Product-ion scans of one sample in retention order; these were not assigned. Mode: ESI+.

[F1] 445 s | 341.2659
m/e	Relative intensity
187.1170	1119
197.1373	1327
208.0878	1233
209.0946	1410
244.2102	1151
258.1909	1233
264.1961	1182
265.1599	10000
310.3107	1171
341.2673	9419

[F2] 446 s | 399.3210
m/e	Relative intensity
191.0895	3354
193.1023	9907
194.1066	4619
199.1462	4114
221.0971	7817
237.2232	2974
245.2326	3323
253.1572	3069
256.2575	10000
355.2306	2974

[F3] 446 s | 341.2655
m/e	Relative intensity
187.1115	2686
204.1391	1731
265.0776	1925
265.1562	7090
266.1609	1537
283.2666	3120
313.3036	1268
339.2233	1373
339.3364	1284
341.2682	10000

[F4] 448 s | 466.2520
m/e	Relative intensity
199.1463	192
219.1042	219
230.0981	246
239.1764	255
244.1127	1792
245.1233	476
258.1298	255
350.1621	267
362.1928	204
466.2516	10000

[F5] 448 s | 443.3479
m/e	Relative intensity
201.1646	10000
215.1393	3439
215.1771	3366
230.1947	4025
253.1895	3999
269.1937	3316
279.1526	3219
283.2633	5147
340.3149	4049
425.3450	4218

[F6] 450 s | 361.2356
m/e	Relative intensity
207.0836	2216
209.1335	3059
228.0905	2046
229.0972	3101
241.1544	2891
246.0890	2152
269.1520	3101
297.2619	2173
359.2418	10000
359.3720	3145

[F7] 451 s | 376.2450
m/e	Relative intensity
207.1018	2700
231.1045	2285
233.1193	2346
243.1053	2484
244.1138	7729
245.1140	3191
261.1238	2332
264.1233	3818
272.1424	5723
376.2429	10000

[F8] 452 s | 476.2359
m/e	Relative intensity
182.1241	1818
243.1024	4658
244.1120	10000
259.1331	2661
289.1776	1997
315.2185	1915
320.1842	1866
383.2947	1835
473.4066	2500
476.2355	9448

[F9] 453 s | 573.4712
m/e	Relative intensity
191.1803	4907
217.0994	3867
217.1956	7334
235.2022	10000
253.2297	7334
280.2580	3787
387.1989	3840
570.8563	3840
571.3551	5332
571.4533	3999

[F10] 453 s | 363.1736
m/e	Relative intensity
191.0828	1876
229.1032	1868
230.0953	1772
244.1134	1735
245.0970	1403
246.1208	1554
257.2292	1251
272.1430	2000
315.2645	1251
363.1736	10000

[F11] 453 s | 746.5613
m/e	Relative intensity
247.2467	853
308.2997	826
333.2388	1511
457.2640	942
575.4930	1026
576.5087	1268
603.5331	10000
604.5326	3289
605.5434	1138
744.4463	1096

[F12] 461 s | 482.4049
m/e	Relative intensity
243.1050	2007
244.1106	8472
245.1178	2140
246.1203	1162
257.1205	2576
350.1510	2102
351.1588	1414
364.1651	882
479.2565	1290
480.2653	10000

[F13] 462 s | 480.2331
m/e	Relative intensity
244.1119	10000
245.1154	1937
256.1130	934
257.1184	1261
258.1252	721
350.1532	2605
351.1597	761
364.1701	641
478.2512	1729
480.2324	8696

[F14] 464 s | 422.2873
m/e	Relative intensity
191.1090	3345
209.1305	2615
232.1803	2100
237.1631	2153
254.1698	2438
263.1818	2544
310.3152	2010
373.2025	1957
405.3464	1975
422.2862	10000

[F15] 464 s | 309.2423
m/e	Relative intensity
187.1225	4061
189.1274	2901
217.2076	3208
229.1015	2868
269.1158	2765
269.3061	3174
277.2142	4130
292.1736	6486
293.1714	10000
307.2211	3277

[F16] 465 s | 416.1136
m/e	Relative intensity
167.9912	10000
168.9902	2061
169.0977	893
184.0741	1288
215.1115	970
231.1156	2361
307.3156	893
341.1788	1082
369.2813	1056
395.2057	1099

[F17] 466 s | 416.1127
m/e	Relative intensity
167.9935	10000
168.9973	1602
170.9895	1326
201.1559	1404
205.0860	1890
271.1628	2086
321.1181	1456
395.2069	2795
400.3273	1365
413.2124	1339

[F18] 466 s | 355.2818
m/e	Relative intensity
175.1501	1049
180.9850	1281
207.1251	784
231.1200	1192
240.1066	971
250.1048	872
256.2588	1534
262.1386	949
353.1858	1049
355.2790	10000

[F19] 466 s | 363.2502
m/e	Relative intensity
201.1624	3618
215.0835	3681
244.1144	3588
245.2316	4631
248.1150	3527
257.2302	6502
258.2325	3651
263.2366	8068
344.2075	3742
363.2450	10000

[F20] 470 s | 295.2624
m/e	Relative intensity
179.1869	968
219.0901	1367
223.1493	1198
237.1678	1106
245.1018	1260
245.2263	1383
254.1156	1490
256.2650	10000
265.0207	1183
283.0994	952

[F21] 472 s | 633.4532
m/e	Relative intensity
253.2016	904
304.0269	904
331.2220	2791
335.2535	1533
346.2725	1565
481.3943	928
495.3220	1014
631.3817	1187
631.4193	1313
633.4564	10000

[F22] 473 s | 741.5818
m/e	Relative intensity
184.0754	1647
191.1808	2332
243.1748	5972
244.1794	2529
249.1806	2075
267.2089	1835
285.2224	10000
286.2251	1777
411.3621	3252
603.5383	1825

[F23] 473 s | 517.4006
m/e	Relative intensity
189.1573	3433
191.1802	3801
192.1817	2839
203.1791	10000
205.1989	5635
215.1788	2086
249.1832	3535
393.3552	2617
411.3559	5708
412.3619	3152

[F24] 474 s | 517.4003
m/e	Relative intensity
191.1806	10000
203.1798	5054
217.1963	2147
231.2101	3848
297.2623	2325
393.3521	3118
411.3622	8853
412.3658	3752
439.3609	2194
515.3300	2157

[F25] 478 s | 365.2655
m/e	Relative intensity
215.0796	730
216.0933	2499
218.1176	699
219.0291	588
231.1030	4653
246.1213	5547
274.1342	755
362.1849	720
363.1745	578
365.2633	10000

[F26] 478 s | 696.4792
m/e	Relative intensity
184.0735	10000
184.1043	321
185.0789	544
633.4053	233
635.4071	536
664.4567	1299
693.3824	209
694.4301	417

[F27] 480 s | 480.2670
m/e	Relative intensity
228.0913	119
244.1125	1105
245.1175	798
246.1276	180
259.1364	110
270.1298	127
362.1912	126
364.1987	106
478.2520	2330
480.2675	10000

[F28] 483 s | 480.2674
m/e	Relative intensity
244.1109	2952
245.1196	914
246.1268	343
257.1175	431
258.1313	294
350.1526	442
360.1713	365
364.1658	483
478.2517	7344
480.2672	10000

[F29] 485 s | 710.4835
m/e	Relative intensity
237.1271	4944
333.2391	6978
367.2629	4341
400.3176	4321
647.3761	4011
648.3785	4524
707.4110	10000
708.4006	4268
708.4916	5405
710.4738	9727

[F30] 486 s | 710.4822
m/e	Relative intensity
184.0736	3558
219.1780	5391
291.1609	3412
333.2351	10000
367.2669	4632
649.4526	4107
707.4223	8719
707.4918	4043
708.3942	5326
710.4886	4379

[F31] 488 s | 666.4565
m/e	Relative intensity
219.1732	4182
333.2887	5146
351.3063	5708
352.2869	3198
367.2577	3105
369.3109	5537
406.1795	2434
663.4448	8672
664.3887	3416
664.4681	10000

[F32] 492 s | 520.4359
m/e	Relative intensity
180.1216	887
203.1443	908
257.1494	1089
257.1861	1038
387.0972	959
485.4083	836
501.4071	916
504.2297	858
504.2726	822
520.4366	10000

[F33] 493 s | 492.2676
m/e	Relative intensity
219.1742	178
231.1150	177
232.1203	171
244.1118	628
245.1232	225
257.1218	363
258.1288	510
360.1459	236
456.3510	161
492.2671	10000

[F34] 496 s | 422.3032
m/e	Relative intensity
177.1310	1918
187.1109	1620
191.1843	1670
203.1760	2314
245.1865	1885
264.1175	2017
276.0539	1653
404.2919	3538
420.3629	2231
422.3044	10000

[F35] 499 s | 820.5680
m/e	Relative intensity
184.0726	10000
184.1144	568
185.0780	504
243.1792	362
435.2270	494
486.1771	535
581.2386	362
817.5354	516
818.5227	676
820.5690	2316

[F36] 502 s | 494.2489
m/e	Relative intensity
244.1125	9556
245.1118	1031
256.1096	2874
257.1206	1621
258.1288	1239
364.1658	2373
378.1828	1869
388.2060	886
492.2663	8628
494.2493	10000

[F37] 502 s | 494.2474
m/e	Relative intensity
243.1058	725
244.1116	9370
245.1151	1521
256.1127	1035
257.1197	1749
258.1272	1054
364.1685	2478
378.1878	1229
492.2683	4717
494.2490	10000

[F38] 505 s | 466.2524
m/e	Relative intensity
218.0981	339
219.1032	492
220.1091	114
232.1096	216
244.1155	182
272.1383	82
335.1635	94
350.1489	95
447.3498	182
466.2516	10000

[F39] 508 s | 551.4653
m/e	Relative intensity
190.1248	2341
217.1951	3049
235.2134	2283
253.2121	2637
258.1522	2385
259.1531	2842
276.1562	10000
489.3463	2622
490.3548	2637
491.3625	4536

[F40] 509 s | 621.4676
m/e	Relative intensity
228.2327	2477
229.2387	648
310.3091	10000
311.3120	2607
351.2500	2148
352.2535	484
561.2491	697
562.2470	269
619.4154	736
621.4705	4897

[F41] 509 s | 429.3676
m/e	Relative intensity
167.9923	2153
173.0920	2039
187.1530	3752
217.1972	2627
237.1562	2202
299.2368	2805
393.3523	3101
409.3504	3359
410.3470	1892
427.3395	10000

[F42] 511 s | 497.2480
m/e	Relative intensity
217.1024	1776
219.1168	3228
229.1004	10000
231.1146	1907
244.1104	3066
247.1091	3853
265.1563	2185
388.2042	2086
494.2824	8213
495.2866	6353

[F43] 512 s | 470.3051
m/e	Relative intensity
219.1059	799
244.1096	734
265.1586	10000
266.1628	2175
343.2050	4736
344.2101	746
345.2125	468
352.1683	587
467.2456	1196
468.2603	3276

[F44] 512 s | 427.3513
m/e	Relative intensity
187.1505	8249
195.1168	6665
225.1145	4249
232.1173	4208
270.2206	5875
408.3649	5751
411.3734	5208
424.3973	10000
425.3393	7709
425.3967	6665

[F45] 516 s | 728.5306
m/e	Relative intensity
184.0740	9414
259.2047	3667
264.2307	4275
276.2323	10000
277.2143	4097
294.2446	5674
548.4674	4221
589.5169	8672
708.3666	3721
725.5114	3259

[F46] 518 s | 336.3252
m/e	Relative intensity
183.0986	1147
188.0512	1345
213.2365	1147
215.1258	1218
216.1741	1345
219.2106	977
254.2481	3499
274.2477	1034
319.2653	1628
336.3278	10000

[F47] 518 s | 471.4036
m/e	Relative intensity
181.1619	2673
215.1369	1957
237.2215	8955
265.1565	10000
344.2180	2175
362.1859	4094
417.3730	4119
442.4090	1992
468.2636	6548
469.2684	6948

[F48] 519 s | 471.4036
m/e	Relative intensity
181.1595	5874
219.2067	8774
237.2190	10000
265.1618	5098
306.1300	6069
362.1828	6128
417.3712	4241
418.3755	3735
468.2631	8423
469.2714	8130

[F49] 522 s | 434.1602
m/e	Relative intensity
211.1120	653
253.1566	886
260.0199	2695
261.0231	699
316.0815	3977
317.0793	915
378.0981	10000
379.1006	2993
380.1035	511
434.1595	5117

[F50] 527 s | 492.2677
m/e	Relative intensity
232.1117	804
244.1112	880
248.1061	5117
249.1148	920
262.1216	2739
263.1278	535
377.1857	448
378.0991	441
388.2019	477
492.2679	10000

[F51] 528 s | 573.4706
m/e	Relative intensity
191.1767	4492
193.1030	4542
237.2191	3773
262.1549	3773
293.1531	3508
301.2384	10000
463.4287	3773
555.4650	4062
570.3070	4736
571.3167	4757

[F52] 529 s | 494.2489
m/e	Relative intensity
234.0966	1550
244.1106	2879
248.1072	9360
249.1150	3224
262.1221	7378
364.1736	1749
378.1035	1753
378.1870	1629
388.2069	1819
492.2678	10000

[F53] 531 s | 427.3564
m/e	Relative intensity
184.0744	1652
203.1796	1298
269.1955	1099
270.1927	1331
273.2198	2559
275.2750	1465
391.3407	1394
393.3582	1671
409.3477	2230
427.3596	10000

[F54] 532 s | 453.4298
m/e	Relative intensity
221.1481	8262
241.1926	4007
273.2247	4433
299.2705	4081
366.1513	4433
401.2177	4151
401.3368	10000
404.2983	5000
450.3993	9295
451.4128	4081

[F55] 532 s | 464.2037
m/e	Relative intensity
208.1130	423
220.1061	444
268.0831	966
346.1229	2615
386.1581	1343
387.1602	497
405.2892	586
461.3929	508
462.3996	543
464.2034	10000

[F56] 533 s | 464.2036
m/e	Relative intensity
219.1022	999
239.2383	1265
268.0801	1796
346.1243	4646
386.1580	2615
405.3381	1132
443.4380	1523
462.3091	1006
462.3985	1076
464.2060	10000

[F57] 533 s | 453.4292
m/e	Relative intensity
184.0973	6391
201.0219	7214
207.0788	6391
216.1779	9114
219.1145	7214
255.2160	6773
261.1689	7341
411.2608	6959
418.4312	10000
419.3355	7405

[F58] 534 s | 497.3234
m/e	Relative intensity
248.1054	483
262.1181	409
271.1275	339
364.1742	446
378.1867	349
385.3094	331
388.2083	308
494.2822	2013
495.2816	2296
497.3224	10000

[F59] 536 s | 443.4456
m/e	Relative intensity
187.1459	3313
211.1475	3435
237.1570	2482
251.1776	3464
275.2377	3752
311.3124	2815
377.3262	6367
389.4048	3025
428.4301	2345
441.3716	10000

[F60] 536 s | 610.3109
m/e	Relative intensity
177.0562	717
244.1136	2491
245.1134	710
298.3131	1494
310.3097	872
360.1729	961
364.1671	1226
494.2474	709
608.3278	958
610.3099	10000

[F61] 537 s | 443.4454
m/e	Relative intensity
189.1638	738
213.1620	874
215.1809	812
233.1904	1039
235.1694	808
277.1800	705
287.2375	887
377.3220	1171
427.3473	746
441.3728	10000

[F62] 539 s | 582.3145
m/e	Relative intensity
244.1131	329
256.1171	175
311.2950	150
368.3491	158
519.3964	174
579.4550	209
580.2983	261
580.3926	177
580.4594	203
582.3140	10000

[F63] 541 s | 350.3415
m/e	Relative intensity
177.1598	1183
184.2079	2211
192.1821	1230
215.0840	1959
233.2246	2413
235.1335	1517
251.2364	2234
257.1184	1111
268.2742	1613
350.3381	10000

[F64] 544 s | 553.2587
m/e	Relative intensity
176.0788	2416
245.2240	8481
263.2355	7808
297.2243	5801
308.2892	2781
386.2704	10000
387.2697	2092
457.3360	2163
491.4061	2822
551.3537	8511

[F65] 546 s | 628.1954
m/e	Relative intensity
223.0630	5259
225.0422	3276
268.9851	2732
285.0114	5557
299.0631	8140
355.0687	10000
356.0722	4907
357.0714	3479
359.0320	4163
626.3372	3245

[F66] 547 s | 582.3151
m/e	Relative intensity
238.1083	74
244.1116	264
245.1168	70
308.2948	117
579.4137	55
582.3145	10000

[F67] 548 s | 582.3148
m/e	Relative intensity
207.1184	64
244.1084	174
246.1283	118
248.1077	71
277.2165	68
308.2917	159
362.1923	95
519.4001	153
580.3997	74
582.3138	10000

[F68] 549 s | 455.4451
m/e	Relative intensity
185.1358	6495
197.1279	6152
256.2641	10000
291.2281	6065
293.2778	9957
338.3354	8542
339.3457	6877
376.3189	8116
385.3000	6794
453.3292	7560

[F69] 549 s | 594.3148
m/e	Relative intensity
243.1077	89
244.1113	409
245.1170	119
350.1544	98
364.1667	100
480.2308	148
591.4047	78
592.3865	136
592.4413	110
594.3146	10000

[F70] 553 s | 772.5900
m/e	Relative intensity
184.0736	10000
257.2262	1876
274.2520	3257
275.2375	2539
292.2616	3357
300.2906	5498
301.2917	1094
556.5068	1760
574.5206	2261
631.5663	1414

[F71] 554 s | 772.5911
m/e	Relative intensity
184.0734	10000
247.2427	1356
257.2258	2134
274.2528	2583
275.2359	4155
292.2624	4270
300.2890	6689
556.5059	1504
574.5172	2866
631.5659	1387

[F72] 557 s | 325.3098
m/e	Relative intensity
173.1341	7021
177.0933	9524
193.2089	7791
199.1437	7599
205.1966	7021
210.1434	6348
211.0726	9904
227.1728	10000
243.2457	6251
272.2903	9524

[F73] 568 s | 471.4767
m/e	Relative intensity
189.1725	6680
195.0620	5821
239.1744	7948
289.2847	4835
290.1883	4958
302.2127	5452
303.1996	6640
417.4430	10000
469.3518	5941
469.3849	8033

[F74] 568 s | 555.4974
m/e	Relative intensity
213.0768	2847
221.0459	2847
223.0556	2395
225.1827	2295
299.1679	2345
356.2643	2949
417.4064	10000
493.3129	4941
511.3183	9312
525.3288	2245

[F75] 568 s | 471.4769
m/e	Relative intensity
201.1151	941
219.1704	1201
291.2958	1086
292.3040	934
305.2106	1378
404.3568	947
417.4354	1671
440.3432	858
469.3894	10000
469.4663	959

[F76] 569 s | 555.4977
m/e	Relative intensity
221.0423	3179
265.2561	3333
417.4250	6138
493.3131	6821
495.3157	3423
511.3130	10000
512.3215	5410
543.3499	3311
553.4041	3953
553.4556	3906

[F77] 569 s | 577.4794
m/e	Relative intensity
211.0621	85
231.1828	89
262.2548	101
265.1558	80
493.4237	1437
494.4258	276
495.4323	108
575.3990	110
575.4437	86
577.4803	10000

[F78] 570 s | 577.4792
m/e	Relative intensity
184.0757	143
190.1714	159
293.1814	175
300.2454	145
465.2408	167
493.4224	1163
494.4267	445
575.4150	479
575.4606	200
577.4788	10000

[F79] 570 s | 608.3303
m/e	Relative intensity
244.1148	294
248.1081	818
249.1174	203
262.1235	522
276.1608	165
322.1638	190
378.1856	238
494.2549	134
606.4164	123
608.3304	10000

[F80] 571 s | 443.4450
m/e	Relative intensity
167.9897	1653
175.0159	10000
225.1692	1521
241.1234	1409
251.2385	1409
261.1627	1674
276.1860	1837
281.2909	1868
336.3257	2654
441.3112	2561

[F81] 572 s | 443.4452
m/e	Relative intensity
175.0164	10000
176.0178	1573
215.1825	1039
226.1595	1106
261.1610	1588
276.1843	1619
277.1992	1091
389.4126	1121
424.3669	1426
441.3153	4656

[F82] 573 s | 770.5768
m/e	Relative intensity
184.0724	3369
278.2487	4038
290.2465	10000
300.2917	1705
308.2574	3298
376.3223	1836
392.3510	1635
572.5054	3403
590.5128	3496
631.5658	2377

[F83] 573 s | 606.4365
m/e	Relative intensity
248.1050	735
276.1595	3184
277.1638	836
304.1552	1567
322.1650	10000
323.1673	2196
434.2878	1738
435.2925	898
546.4167	1002
606.4388	1383

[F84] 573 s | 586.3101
m/e	Relative intensity
244.1119	10000
245.1169	1555
256.1118	2932
265.1602	4470
266.1596	1079
343.2043	6895
420.1985	1047
583.3198	1412
584.3339	5371
584.4046	1399

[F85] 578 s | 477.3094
m/e	Relative intensity
175.0739	1954
178.0856	1346
196.9964	4126
201.1628	1411
337.1515	10000
338.1596	2986
385.3336	1161
438.3682	1161
461.3689	1379
474.3962	1390

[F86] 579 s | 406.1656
m/e	Relative intensity
167.9953	3147
169.9932	418
183.1180	3491
184.1204	1234
197.1337	902
239.1794	10000
240.1852	1821
284.2987	558
366.3719	561
406.1619	345

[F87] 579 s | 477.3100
m/e	Relative intensity
196.9959	5356
284.2954	1780
337.1558	10000
338.1584	1436
366.3722	2571
394.3593	1117
474.4320	1290
475.3454	1399
475.3793	1099
477.3059	2898

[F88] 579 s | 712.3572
m/e	Relative intensity
244.1104	773
245.1173	280
262.2532	339
360.1748	228
401.1001	207
480.2353	179
575.4987	201
596.2954	238
710.3464	409
712.3564	10000

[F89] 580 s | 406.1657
m/e	Relative intensity
167.9956	3940
183.1147	3281
203.1772	721
239.1783	10000
240.1812	1357
284.2940	9897
285.3011	2505
366.3738	5444
367.3776	1610
376.3278	686

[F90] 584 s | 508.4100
m/e	Relative intensity
181.0523	2507
195.0642	2393
229.1282	2065
281.1915	2040
373.2375	10000
374.2400	4067
413.3384	3210
415.3505	1575
489.3976	1473
490.4364	1499

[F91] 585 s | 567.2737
m/e	Relative intensity
175.0176	2170
199.1197	1971
217.1938	2568
263.2379	3818
282.2773	7197
310.3072	10000
311.3167	1516
375.2503	2212
400.2878	3818
565.4008	2452

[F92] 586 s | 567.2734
m/e	Relative intensity
245.2267	6338
263.2401	2603
282.2762	8823
310.3101	10000
327.3351	1837
400.2893	5640
401.2873	2402
550.4808	2131
565.4012	5020
565.4386	3157

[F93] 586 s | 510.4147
m/e	Relative intensity
175.0143	10000
181.2024	2620
195.1398	2536
196.9953	2141
263.1995	2058
334.3106	2204
373.2363	6736
470.3678	1996
508.4066	2578
510.4166	2536

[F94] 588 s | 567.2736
m/e	Relative intensity
245.2245	4465
263.2370	6577
282.2778	4910
285.1497	2866
308.2915	2112
310.3115	5151
311.3145	2737
313.1805	3501
400.2900	10000
401.2914	4856

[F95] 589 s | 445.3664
m/e	Relative intensity
213.1642	1466
235.1452	2058
273.1860	2346
276.1864	1484
278.2025	6567
279.2076	2145
287.2724	2632
319.2977	8730
443.3357	2827
445.3618	10000

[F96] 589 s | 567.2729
m/e	Relative intensity
245.2236	3149
263.2353	3000
282.2793	6260
283.2847	2532
285.1452	1716
310.3075	7368
313.1795	3652
400.2902	10000
401.2885	3613
533.4216	1748

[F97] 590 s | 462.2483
m/e	Relative intensity
167.9948	10000
168.0270	869
168.9986	1289
169.9929	816
219.2122	1241
245.2253	1931
283.2619	884
292.2220	908
459.3632	1207
460.3663	1376

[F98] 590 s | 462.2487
m/e	Relative intensity
167.9948	10000
168.9972	1049
169.9896	1002
189.1283	673
203.1087	1187
219.2077	1354
245.2246	1776
263.2432	761
296.2308	748
459.3770	937

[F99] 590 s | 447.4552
m/e	Relative intensity
207.2078	3147
219.2073	4463
224.1516	3420
265.2516	4192
279.2068	3718
284.2155	2795
363.3733	3025
428.4206	2632
445.3490	8672
445.4546	10000

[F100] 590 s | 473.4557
m/e	Relative intensity
175.0162	10000
303.3003	2734
311.3127	3640
317.3177	7378
362.2310	2588
363.2280	2411
401.4165	5859
402.2223	2281
419.4238	4207
471.3621	4514

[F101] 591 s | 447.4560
m/e	Relative intensity
183.1124	2542
219.2094	3203
237.1612	3035
278.1944	5967
279.2105	6660
415.3641	2678
428.4264	3000
445.3511	10000
445.4478	9663
447.4608	3052

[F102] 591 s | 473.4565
m/e	Relative intensity
175.0162	8022
191.1801	4282
284.2957	6323
303.3050	3596
317.3227	8042
345.3465	3818
401.4156	10000
402.4171	7271
419.4286	6929
471.3370	4282

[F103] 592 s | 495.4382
m/e	Relative intensity
199.0645	890
217.1986	778
219.2094	739
362.3441	1129
400.3332	652
435.3727	627
475.3779	720
492.3376	983
493.3900	662
495.4391	10000

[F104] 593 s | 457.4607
m/e	Relative intensity
175.0149	4395
189.0876	2045
203.1064	3672
249.1613	2274
290.2039	10000
291.2068	2488
292.2196	5117
337.3513	1985
403.4256	8350
421.4383	2360

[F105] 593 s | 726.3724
m/e	Relative intensity
231.1173	238
244.1133	792
360.1768	504
364.1740	308
480.2334	214
494.2511	258
495.2482	242
589.5193	421
610.3120	285
726.3711	10000

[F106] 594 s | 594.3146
m/e	Relative intensity
245.1129	153
310.3066	126
362.1889	134
405.3537	105
429.3638	113
591.4083	112
592.3049	220
592.3845	110
592.4492	180
594.3138	10000

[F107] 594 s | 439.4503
m/e	Relative intensity
170.1545	4591
173.0230	6312
186.1838	4305
215.1122	3771
288.2387	4139
376.3210	10000
377.3214	4346
404.4345	8528
437.2285	7911
437.3834	7052

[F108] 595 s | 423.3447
m/e	Relative intensity
197.1407	395
199.1490	679
201.1606	519
213.1600	395
255.2129	500
284.2585	486
373.3739	421
408.3001	542
421.3513	1564
423.3436	10000

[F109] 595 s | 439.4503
m/e	Relative intensity
248.1484	3570
270.2383	3975
290.2061	3198
310.3174	3436
361.3796	3940
376.3086	3874
403.4366	10000
409.3445	6397
420.4254	3031
437.3754	2998

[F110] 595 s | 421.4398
m/e	Relative intensity
199.1439	1927
253.1922	1360
254.1973	1600
255.2090	1305
283.2640	10000
284.2670	8696
285.2668	3503
289.2901	1111
406.3457	1166
419.3507	2292

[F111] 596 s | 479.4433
m/e	Relative intensity
173.0959	1746
229.1045	1814
242.2120	3186
273.1834	1897
385.3570	2272
418.3823	2313
445.3664	2590
461.3459	2272
477.3359	1801
479.4391	10000

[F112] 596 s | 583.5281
m/e	Relative intensity
190.0860	804
202.1671	725
397.3449	1322
411.3598	10000
412.3580	1638
416.4010	779
525.3848	907
552.4002	713
581.4139	1358
581.4481	986

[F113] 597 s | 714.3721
m/e	Relative intensity
234.0898	795
244.1121	781
248.1091	940
249.1094	561
364.1719	530
575.5031	886
577.5272	347
711.3625	2739
712.3623	9185
714.3730	10000

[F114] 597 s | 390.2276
m/e	Relative intensity
167.9937	8242
196.1655	2935
229.1592	2245
233.2004	2551
235.1519	2347
268.1926	4312
281.0594	2551
310.3063	10000
388.0829	2373
388.3557	2729

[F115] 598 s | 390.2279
m/e	Relative intensity
180.1128	4512
181.1202	5283
187.1479	4065
268.1910	5083
275.2805	5000
310.3161	10000
330.3279	5933
344.3285	5693
345.3370	4309
372.3243	6709

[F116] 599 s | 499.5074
m/e	Relative intensity
223.1315	2991
235.2370	3877
249.2558	3115
389.4130	2970
390.2595	4640
445.4777	5982
446.4733	4103
467.3518	10000
470.3745	3505
496.3782	4807

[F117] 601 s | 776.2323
m/e	Relative intensity
223.0641	2090
225.0445	1497
285.0113	1556
299.0613	4575
355.0689	10000
356.0694	3408
357.0680	1339
359.0270	4431
371.1021	2037
429.0866	1827

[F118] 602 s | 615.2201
m/e	Relative intensity
167.9927	1011
430.2192	687
431.2200	244
448.2335	10000
449.2370	2822
450.2285	1041
451.2446	228
612.3531	1686
613.3667	1223

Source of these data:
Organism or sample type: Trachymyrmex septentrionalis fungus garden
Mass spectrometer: maXis
This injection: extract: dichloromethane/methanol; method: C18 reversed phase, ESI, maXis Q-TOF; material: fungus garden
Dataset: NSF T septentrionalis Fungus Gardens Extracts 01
